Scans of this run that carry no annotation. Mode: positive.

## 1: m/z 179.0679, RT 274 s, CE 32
```text
84.9598=100
161.0122=68
133.0169=32
132.9591=30
179.0677=28
118.9430=26
104.9632=22
90.9476=20
72.9370=19
150.9682=16
132.9798=13
136.9529=13
102.9696=12
115.0067=12
74.9530=11
56.9655=10
151.0291=10
116.9638=8
104.9848=8
56.9428=7
88.9328=6
88.9684=5
```

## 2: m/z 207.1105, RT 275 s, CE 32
```text
207.1105=100
207.1820=1
207.0186=1
```

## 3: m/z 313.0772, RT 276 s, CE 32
```text
299.0617=100
91.0544=18
281.0523=18
283.0315=14
149.0227=11
297.0447=7
265.0211=6
266.9967=3
299.1403=3
```

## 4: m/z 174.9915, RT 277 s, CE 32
```text
161.0103=100
98.9598=14
84.9598=14
132.9786=10
146.9952=10
100.9911=10
118.9637=8
165.0078=7
82.9418=6
128.9847=5
158.9910=5
143.0006=4
56.9650=3
160.9596=3
174.9895=3
133.9504=3
100.9527=2
156.9787=2
```

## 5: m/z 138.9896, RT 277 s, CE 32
```text
95.0857=100
88.9527=86
74.0962=51
121.1022=43
96.0783=41
83.0487=39
69.0703=35
```

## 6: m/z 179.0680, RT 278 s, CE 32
```text
84.9598=100
161.0121=66
179.0671=31
133.0173=29
132.9587=28
104.9633=24
118.9430=24
72.9374=22
90.9477=21
150.9686=14
132.9794=12
116.9613=12
102.9704=12
136.9535=11
74.9532=10
104.9848=10
115.0067=9
151.0282=9
56.9654=7
56.9428=7
164.9487=6
160.9574=5
```

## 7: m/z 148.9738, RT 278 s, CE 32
```text
84.9598=100
111.0236=41
121.0286=39
106.9914=34
93.0134=15
121.0089=14
```

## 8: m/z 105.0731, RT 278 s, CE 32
```text
72.9372=100
90.9479=37
91.0574=13
73.0469=13
56.9426=12
86.9532=11
102.9479=11
105.0706=11
55.9348=5
74.9531=4
61.0846=4
103.0552=3
88.9324=2
60.0814=2
```

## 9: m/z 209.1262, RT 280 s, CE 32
```text
209.1273=100
176.9835=13
84.9601=4
130.9794=4
158.9737=4
132.9950=3
90.9486=2
114.9846=2
102.9483=2
183.9124=2
104.9658=1
146.9755=1
```

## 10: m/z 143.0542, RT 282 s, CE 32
```text
98.9595=100
98.0600=91
125.0233=89
84.9593=56
84.9437=54
69.0335=43
118.9538=41
97.0649=39
115.0852=36
53.9456=34
128.9872=34
97.0280=34
```

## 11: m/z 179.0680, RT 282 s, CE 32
```text
84.9598=100
161.0125=68
179.0669=38
132.9582=32
133.0181=28
118.9428=26
72.9373=23
90.9480=21
104.9631=21
132.9794=14
150.9692=13
115.0068=13
136.9533=12
74.9527=12
102.9695=12
116.9632=11
104.9846=8
151.0261=8
56.9653=7
56.9424=7
147.0445=6
88.9320=6
```

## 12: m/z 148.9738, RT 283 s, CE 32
```text
84.9597=100
106.9924=40
121.0292=34
93.0125=22
111.0227=22
121.0101=17
52.9774=9
78.9970=9
```

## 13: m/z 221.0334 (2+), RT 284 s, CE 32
```text
90.9767=100
161.0121=90
193.0385=90
121.0286=90
175.0286=70
84.9597=68
203.0228=64
164.9690=37
179.0234=36
84.9972=31
157.0188=29
202.9696=27
395.3761=24
104.1076=23
116.7372=22
78.5793=22
117.3524=21
```

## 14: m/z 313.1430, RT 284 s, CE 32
```text
299.0621=100
91.0544=20
281.0502=19
283.0281=15
149.0245=9
297.0475=7
265.0205=6
302.8088=4
266.9985=4
299.1407=3
300.0599=3
108.0737=2
62.9116=2
```

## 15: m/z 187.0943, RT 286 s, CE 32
```text
187.0941=100
172.9920=24
80.9451=8
116.9661=7
159.9846=6
144.9968=6
154.9834=4
131.9538=3
130.9816=3
98.9559=3
146.0613=3
144.9610=2
159.0129=2
108.9586=2
113.9424=1
146.9757=1
106.9434=1
140.9412=1
112.9714=1
172.9544=1
122.9296=1
175.0020=1
```

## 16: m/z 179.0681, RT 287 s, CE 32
```text
84.9597=100
161.0122=76
179.0668=40
132.9586=31
118.9429=27
104.9633=26
133.0171=24
90.9478=19
72.9373=16
132.9796=15
102.9694=15
150.9681=15
136.9534=14
115.0071=11
116.9636=11
74.9529=10
151.0289=8
88.9687=8
56.9427=8
56.9652=8
104.9844=8
164.9472=5
```

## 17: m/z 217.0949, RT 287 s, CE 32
```text
202.9642=100
203.0166=94
186.9687=56
99.0806=50
185.0053=44
189.0249=36
174.9319=27
160.9170=26
144.9973=18
154.9952=14
80.9478=13
70.9580=12
126.9844=12
183.9109=11
199.0224=11
72.9365=10
175.9043=10
188.9493=9
170.9886=9
130.9795=8
173.0052=8
84.9602=7
```

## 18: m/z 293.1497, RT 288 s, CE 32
```text
186.0558=100
158.0611=85
204.0676=72
293.1466=53
248.9053=49
60.0816=46
278.9119=37
230.8946=36
262.8920=32
262.9897=30
284.2494=29
160.0618=28
187.1337=27
69.9501=25
```

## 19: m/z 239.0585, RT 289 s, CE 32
```text
225.0476=100
227.0233=26
224.9679=16
73.0465=10
209.0667=9
211.0296=9
224.9257=8
208.9769=8
84.9600=8
207.0292=6
209.0189=6
206.9594=6
194.9590=6
105.1174=4
91.0545=4
```

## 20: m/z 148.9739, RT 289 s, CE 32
```text
84.9601=100
121.0286=45
106.9923=41
111.0237=27
93.0131=21
124.9999=13
121.0103=13
61.9780=12
```

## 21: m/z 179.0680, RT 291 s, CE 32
```text
84.9598=100
161.0119=68
179.0663=37
132.9583=33
133.0171=32
118.9431=22
104.9636=21
72.9370=20
90.9478=20
132.9794=17
102.9700=12
150.9694=12
115.0066=11
136.9533=10
74.9528=10
56.9652=9
104.9843=9
116.9633=7
56.9429=7
88.9319=6
103.9398=6
151.0284=6
```

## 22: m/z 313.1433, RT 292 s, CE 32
```text
299.0621=100
281.0519=24
91.0548=21
283.0312=13
149.0245=10
265.0215=7
300.0644=5
297.0466=4
266.9993=3
73.0466=2
303.2881=2
```

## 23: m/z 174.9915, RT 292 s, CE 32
```text
161.0103=100
98.9596=15
84.9597=12
132.9787=10
146.9953=9
118.9640=9
82.9420=7
100.9910=6
165.0073=6
158.9919=5
128.9855=5
160.9603=4
100.9525=4
143.0008=4
114.9687=3
161.9812=3
142.9489=3
156.9797=3
56.9652=3
174.9909=3
160.9792=2
```

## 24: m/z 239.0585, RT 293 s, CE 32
```text
225.0488=100
227.0228=35
224.9673=16
209.0665=11
211.0269=10
224.9259=10
73.0470=9
194.9585=9
84.9596=7
206.9595=7
208.9763=6
91.0553=6
207.0320=6
```

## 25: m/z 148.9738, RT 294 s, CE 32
```text
84.9595=100
106.9921=31
121.0285=29
111.0237=28
93.0133=20
125.0032=14
121.0100=11
```

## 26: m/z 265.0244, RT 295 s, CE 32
```text
255.0405=100
84.9597=27
237.0293=25
265.0265=23
220.9947=12
219.0215=10
202.9869=10
158.9973=8
208.8826=7
251.0114=7
98.9758=6
190.8743=5
236.8790=5
255.0966=5
96.9262=5
56.9652=4
```

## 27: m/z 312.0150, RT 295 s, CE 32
```text
297.9978=100
238.9895=53
256.9980=30
252.9685=16
84.1064=9
```

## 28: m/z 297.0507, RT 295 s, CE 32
```text
283.0307=100
281.0511=78
265.0204=40
266.9948=29
73.0469=22
225.0432=12
255.0410=11
285.0448=9
91.0573=8
237.0294=6
248.9896=5
84.9598=3
273.0507=3
281.1213=3
229.0038=3
284.0303=2
283.0867=2
```

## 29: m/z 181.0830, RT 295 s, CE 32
```text
124.0508=100
142.0606=11
84.9597=5
135.0555=4
```

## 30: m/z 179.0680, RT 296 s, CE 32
```text
84.9598=100
161.0121=63
179.0664=39
132.9586=30
133.0172=29
118.9433=23
90.9479=23
104.9630=23
72.9373=20
150.9681=16
132.9793=14
104.9847=11
136.9537=11
74.9527=10
102.9697=10
56.9652=10
115.0069=10
116.9630=9
56.9425=9
151.0280=7
88.9684=6
102.9475=6
```

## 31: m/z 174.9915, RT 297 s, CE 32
```text
161.0103=100
104.0494=16
98.9597=12
84.9597=11
132.9791=10
146.9955=9
118.9638=8
100.9914=7
82.9419=6
165.0066=6
158.9910=6
128.9840=5
160.9599=4
143.0005=3
56.9650=3
142.9488=3
161.9824=3
100.9531=3
174.9889=2
160.0136=2
156.9793=2
```

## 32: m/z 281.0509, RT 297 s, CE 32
```text
281.0490=100
248.9695=64
266.9993=58
265.0223=37
238.9507=35
73.0467=28
266.9312=23
248.9075=22
208.8837=22
234.9528=17
236.8748=15
91.0572=14
174.9684=13
224.9310=13
208.9611=12
50.0774=10
72.9393=10
```

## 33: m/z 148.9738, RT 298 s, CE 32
```text
84.9597=100
121.0285=35
111.0238=33
106.9924=30
93.0127=18
121.0097=14
104.0060=11
```

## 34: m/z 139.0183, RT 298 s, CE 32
```text
83.0492=100
96.0777=67
98.9082=66
72.9356=55
121.1016=55
121.0268=54
53.9567=51
```

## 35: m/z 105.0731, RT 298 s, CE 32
```text
72.9372=100
90.9477=39
73.0470=15
56.9425=13
91.0572=12
105.0702=11
86.9533=10
102.9477=8
61.0843=5
55.9347=3
74.9535=3
88.9323=3
53.0388=3
60.0811=3
```

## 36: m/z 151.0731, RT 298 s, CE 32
```text
104.9634=100
88.9684=60
72.9372=35
118.9426=29
74.9528=29
86.9530=27
90.9478=20
132.9582=20
56.9425=19
100.9318=13
102.9478=12
118.9790=12
88.9322=12
122.9739=8
89.9404=7
119.0183=5
136.9528=4
136.9885=4
101.0083=3
84.9597=2
55.9349=2
```

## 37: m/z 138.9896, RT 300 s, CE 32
```text
83.0491=100
74.0962=85
88.9519=80
54.9042=61
```

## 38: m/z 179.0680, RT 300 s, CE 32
```text
84.9598=100
161.0122=62
179.0672=35
132.9587=30
133.0166=29
118.9434=21
104.9637=20
72.9371=19
90.9477=18
132.9799=15
115.0062=11
102.9697=11
116.9638=10
150.9696=10
74.9529=9
104.9846=9
136.9538=9
56.9652=7
56.9427=7
146.9723=6
151.0289=6
102.9474=6
```

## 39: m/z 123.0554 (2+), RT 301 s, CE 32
```text
95.0492=100
90.9034=48
81.0700=45
113.0189=30
99.0035=22
106.9440=22
108.9589=18
95.0858=11
67.0546=9
90.9484=8
79.0543=6
96.0440=6
97.0077=6
53.0389=6
72.9371=5
80.9924=5
111.0234=5
140.0345=4
60.9384=4
104.9639=4
93.9364=4
112.0393=3
```

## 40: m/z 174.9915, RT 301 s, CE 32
```text
161.0103=100
98.9596=13
84.9597=12
146.9952=9
132.9785=9
118.9636=8
165.0073=6
82.9418=6
100.9911=6
158.9911=6
128.9839=5
143.0007=3
160.9604=3
142.9489=3
56.9650=3
161.9799=3
100.9529=3
156.9780=2
114.9680=2
```

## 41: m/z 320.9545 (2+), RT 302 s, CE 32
```text
76.9469=100
267.1260=95
284.7526=91
109.7592=89
```

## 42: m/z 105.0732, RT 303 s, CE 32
```text
72.9372=100
90.9479=37
73.0470=14
91.0577=14
56.9425=11
105.0701=11
86.9535=11
102.9476=10
61.0844=4
74.9533=3
88.9323=3
55.9347=3
53.0390=3
60.0809=2
79.0545=2
```

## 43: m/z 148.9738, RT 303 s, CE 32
```text
84.9599=100
106.9920=40
121.0286=37
111.0234=28
93.0122=17
121.0100=13
76.0535=10
```

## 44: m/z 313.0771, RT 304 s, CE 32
```text
299.0617=100
91.0546=21
281.0526=17
283.0288=14
149.0249=8
265.0208=5
297.0486=5
270.0784=5
266.9896=3
298.9978=2
```

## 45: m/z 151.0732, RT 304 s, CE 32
```text
104.9635=100
88.9686=58
72.9373=39
74.9529=28
86.9532=28
118.9428=27
90.9478=23
56.9426=23
132.9583=20
102.9478=14
100.9323=11
88.9325=10
118.9787=10
122.9740=8
89.9403=6
119.0190=5
136.9527=4
136.9893=4
101.0089=3
106.9430=2
84.9602=2
55.9353=2
```

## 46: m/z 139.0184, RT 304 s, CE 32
```text
95.0859=100
88.9532=96
74.0974=81
107.1254=76
```

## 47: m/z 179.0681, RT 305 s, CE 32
```text
84.9597=100
161.0122=72
179.0669=40
132.9584=35
133.0167=26
118.9427=25
104.9636=22
72.9371=21
90.9481=20
132.9793=17
150.9683=15
102.9703=15
116.9624=13
115.0067=12
56.9652=12
136.9535=11
74.9526=9
104.9846=9
151.0282=8
146.9703=7
56.9427=7
88.9683=6
```

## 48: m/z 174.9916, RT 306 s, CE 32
```text
161.0103=100
98.9595=14
84.9598=12
132.9792=10
146.9956=9
118.9632=7
100.9911=6
82.9419=6
128.9858=5
165.0077=5
158.9906=5
100.9528=4
160.9609=4
143.0009=3
156.9806=3
161.9804=3
142.9497=3
56.9651=3
114.9682=2
```

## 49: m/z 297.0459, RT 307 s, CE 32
```text
283.0303=100
281.0518=78
297.0424=66
265.0200=34
266.9959=34
73.0469=18
225.0422=15
91.0578=9
285.0462=8
248.9892=5
207.0332=4
50.9756=2
174.1963=2
```

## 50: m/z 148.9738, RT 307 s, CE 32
```text
84.9597=100
121.0282=32
106.9923=31
111.0228=30
93.0124=15
121.0100=9
```

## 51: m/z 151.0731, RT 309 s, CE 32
```text
104.9635=100
88.9685=58
72.9372=38
74.9529=29
118.9427=28
86.9531=26
90.9479=22
56.9426=21
132.9583=19
102.9479=15
118.9790=12
88.9322=11
100.9322=10
122.9739=10
89.9398=7
136.9535=5
119.0192=5
136.9892=4
101.0085=3
84.9597=3
55.9350=2
```

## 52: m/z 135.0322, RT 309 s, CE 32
```text
84.9598=100
87.0999=11
104.9482=9
106.9637=7
91.9405=7
58.9427=5
102.9706=5
86.0969=4
107.0863=4
107.0495=3
88.9523=3
71.9519=2
```

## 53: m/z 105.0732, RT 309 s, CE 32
```text
72.9372=100
90.9478=39
91.0575=17
73.0469=16
105.0703=13
102.9481=11
56.9423=10
86.9533=9
55.9348=4
88.9320=4
61.0845=4
74.9529=3
58.9429=3
60.0811=3
79.0544=2
91.9416=2
```

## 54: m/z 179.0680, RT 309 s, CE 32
```text
84.9598=100
161.0122=74
179.0664=38
132.9584=32
133.0175=30
104.9639=25
118.9427=23
72.9370=20
90.9478=19
132.9796=17
150.9672=13
116.9615=12
104.9833=12
115.0071=12
74.9530=12
136.9534=11
56.9651=10
102.9692=10
151.0292=8
56.9426=6
164.9821=6
88.9322=5
```

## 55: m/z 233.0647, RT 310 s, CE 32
```text
201.0475=100
173.0483=77
219.0269=59
205.0118=48
220.9968=46
84.9597=45
218.9485=38
202.9847=36
155.0375=33
184.9140=26
190.9892=21
189.0172=20
171.0051=20
158.9273=20
200.9451=16
99.0809=14
```

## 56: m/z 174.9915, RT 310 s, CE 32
```text
161.0103=100
98.9596=14
84.9598=12
132.9785=10
146.9949=9
118.9639=7
82.9418=6
158.9914=6
165.0080=6
100.9912=5
128.9832=4
143.0000=4
100.9528=4
160.9601=4
114.9686=3
161.9814=3
56.9653=2
142.9485=2
174.9918=2
```

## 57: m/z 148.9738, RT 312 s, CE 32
```text
84.9600=100
121.0289=32
106.9919=28
111.0234=18
93.0125=18
121.0088=15
103.0551=12
78.9973=11
70.9091=9
```

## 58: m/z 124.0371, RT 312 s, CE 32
```text
124.0388=100
111.0234=53
96.0428=18
92.9003=13
93.0125=12
112.0401=12
97.0070=8
82.0727=4
78.9961=3
109.9657=3
91.9030=3
75.0016=3
95.0609=3
59.9303=2
```

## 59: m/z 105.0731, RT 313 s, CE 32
```text
72.9372=100
90.9478=38
91.0575=16
73.0467=16
105.0698=13
56.9425=12
102.9473=11
86.9530=9
74.9527=4
61.0848=4
88.9325=4
55.9349=3
53.0389=3
79.0536=2
58.9427=2
60.0811=2
59.0690=2
91.9407=2
```

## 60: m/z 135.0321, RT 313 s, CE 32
```text
84.9598=100
104.9477=10
87.1004=9
58.9431=6
91.9403=5
106.9647=5
107.0859=4
107.0493=4
86.0972=3
88.9524=2
93.0711=2
92.9484=2
102.9702=2
```

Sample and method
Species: Homo sapiens
Mass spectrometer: Thermo Q Exactive HF-X Orbitrap
Preparation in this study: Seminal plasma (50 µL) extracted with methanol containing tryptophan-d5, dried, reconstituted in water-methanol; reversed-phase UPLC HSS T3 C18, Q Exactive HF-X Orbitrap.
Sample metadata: run type: standard; material: NIST SRM 1950 blood plasma; chromatography: Reversed phase; Acquity UPLC HSS T3 C18 (100 x 2.1mm, 1.8um)
Title: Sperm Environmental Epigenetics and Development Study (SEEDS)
